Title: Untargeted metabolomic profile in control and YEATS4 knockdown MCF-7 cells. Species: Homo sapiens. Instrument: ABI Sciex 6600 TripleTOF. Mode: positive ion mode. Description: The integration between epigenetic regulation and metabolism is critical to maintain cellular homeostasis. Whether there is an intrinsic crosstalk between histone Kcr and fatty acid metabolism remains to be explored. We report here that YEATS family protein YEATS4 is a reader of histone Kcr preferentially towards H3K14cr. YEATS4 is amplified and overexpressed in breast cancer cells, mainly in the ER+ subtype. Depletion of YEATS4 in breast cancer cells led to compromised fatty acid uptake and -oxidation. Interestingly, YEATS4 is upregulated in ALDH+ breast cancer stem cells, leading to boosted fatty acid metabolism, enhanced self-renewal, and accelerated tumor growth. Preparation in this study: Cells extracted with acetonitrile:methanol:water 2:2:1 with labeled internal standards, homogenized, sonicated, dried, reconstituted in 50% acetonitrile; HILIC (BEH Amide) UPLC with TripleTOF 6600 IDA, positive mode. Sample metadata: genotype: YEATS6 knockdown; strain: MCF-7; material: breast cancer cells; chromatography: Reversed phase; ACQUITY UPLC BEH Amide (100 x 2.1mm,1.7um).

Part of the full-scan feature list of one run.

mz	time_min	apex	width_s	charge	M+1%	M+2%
522.224	7.17	3.4e3	7	-	-	-
443.310	7.17	2.9e3	4	2	56	-
727.359	7.17	2.9e3	3	-	-	-
822.396	7.17	2.4e3	3	-	-	-
448.234	7.17	2.2e3	3	-	-	-
576.253	7.17	1.9e3	3	-	-	-
373.223	7.17	1.5e3	7	-	-	-
475.228	7.17	1.4e3	5	-	-	-
554.266	7.19	3.2e3	3	-	-	-
992.313	7.19	2.6e3	7	2	111	-
1137.625	7.19	2.6e3	6	-	-	-
319.174	7.19	2.1e3	5	-	-	-
800.411	7.19	2.1e3	3	-	-	-
290.157	7.19	1.9e3	9	-	-	-
98.987	7.20	1.2e4	6	-	-	-
331.181	7.20	8.1e3	6	2	33	-
1131.347	7.20	7.3e3	6	-	-	-
1131.205	7.20	6.6e3	6	-	-	-
1131.490	7.20	6.6e3	5	-	-	-
1133.782	7.20	6.2e3	5	1	67	-
1134.492	7.20	6.0e3	6	-	-	-
1134.347	7.20	5.6e3	6	1	15	-
1131.061	7.20	5.6e3	6	1	35	-
1133.638	7.20	5.5e3	6	1	99	-
1131.636	7.20	5.4e3	6	-	-	-
603.241	7.20	5.4e3	3	-	-	-
225.024	7.20	5.2e3	6	-	-	-
1134.205	7.20	5.2e3	6	1	27	-
517.141	7.20	5.0e3	8	-	-	-
1133.925	7.20	5.0e3	5	1	60	-
1134.066	7.20	5.0e3	6	1	48	-
116.014	7.20	4.6e3	6	-	-	-
1131.777	7.20	4.1e3	5	-	-	-
280.653	7.20	4.0e3	7	2	35	-
1133.496	7.20	4.0e3	5	-	-	-
180.093	7.20	3.8e3	6	-	-	-
990.185	7.20	3.8e3	6	-	-	-
543.071	7.20	3.7e3	4	-	-	-
992.060	7.20	3.6e3	4	2	78	-
992.182	7.20	3.6e3	5	2	84	-
990.053	7.20	3.3e3	6	-	-	-
185.048	7.20	2.9e3	6	-	-	-
1130.916	7.20	2.8e3	6	1	106	-
991.933	7.20	2.8e3	5	2	115	-
145.054	7.20	2.6e3	6	-	-	-
661.353	7.20	2.4e3	9	1	37	-
1137.490	7.20	2.3e3	7	-	-	-
880.272	7.20	2.1e3	4	-	-	-
1133.349	7.20	2.0e3	5	-	-	-
990.430	7.20	2.0e3	5	-	-	-
559.037	7.20	1.8e3	5	-	-	-
1136.916	7.20	1.8e3	6	1	88	-
1137.063	7.20	1.7e3	5	1	84	-
1038.699	7.20	1.7e3	9	-	-	-
783.442	7.20	1.7e3	4	3	115	-
1136.628	7.20	1.7e3	5	-	-	-
1137.203	7.20	1.7e3	6	1	45	-
1151.099	7.20	1.7e3	3	2	139	-
80.975	7.20	1.7e3	6	-	-	-
1137.345	7.20	1.7e3	6	-	-	-
880.161	7.20	1.6e3	5	-	-	-
72.083	7.21	8.4e3	15	-	-	-
248.044	7.21	8.4e3	16	-	-	-
989.929	7.21	3.7e3	5	-	-	-
298.998	7.21	2.5e3	6	-	-	-
989.806	7.21	2.3e3	5	2	115	-
259.123	7.21	2.0e3	23	-	-	-
163.065	7.21	2.0e3	6	-	-	-
1136.774	7.21	1.8e3	5	1	106	-
417.179	7.21	1.6e3	5	-	-	-
921.288	7.21	1.5e3	7	-	-	-
374.171	7.23	1.1e4	4	-	-	-
360.154	7.23	5.3e3	4	1	25	-
595.990	7.23	2.7e3	3	3	75	-
920.736	7.23	2.7e3	7	3	103	-
584.113	7.23	2.6e3	6	1	27	-
1035.949	7.23	2.3e3	8	-	-	-
1035.699	7.23	2.1e3	7	2	72	-
1035.827	7.23	2.1e3	8	-	-	-
920.619	7.23	1.9e3	7	3	155	-
339.121	7.23	1.9e3	11	-	-	-
921.178	7.23	1.9e3	9	-	-	-
884.951	7.23	1.8e3	4	-	-	-
407.245	7.23	1.6e3	11	-	-	-
465.251	7.23	1.5e3	5	-	-	-
112.054	7.24	1.2e4	9	-	-	-
669.827	7.24	9.9e3	3	2	58	-
148.065	7.24	8.8e3	4	-	-	-
263.098	7.24	7.3e3	4	-	-	-
276.167	7.24	5.5e3	4	-	-	-
328.088	7.24	5.1e3	3	-	-	-
680.817	7.24	4.9e3	4	2	53	-
567.337	7.24	4.5e3	5	1	31	-
920.844	7.24	4.1e3	6	-	-	-
679.156	7.24	2.9e3	5	1	37	-
493.129	7.24	2.3e3	6	-	-	-
305.013	7.24	2.0e3	9	-	-	-
884.809	7.24	1.7e3	4	-	-	-
384.041	7.24	1.7e3	8	-	-	-
346.056	7.25	5.0e3	9	-	-	-
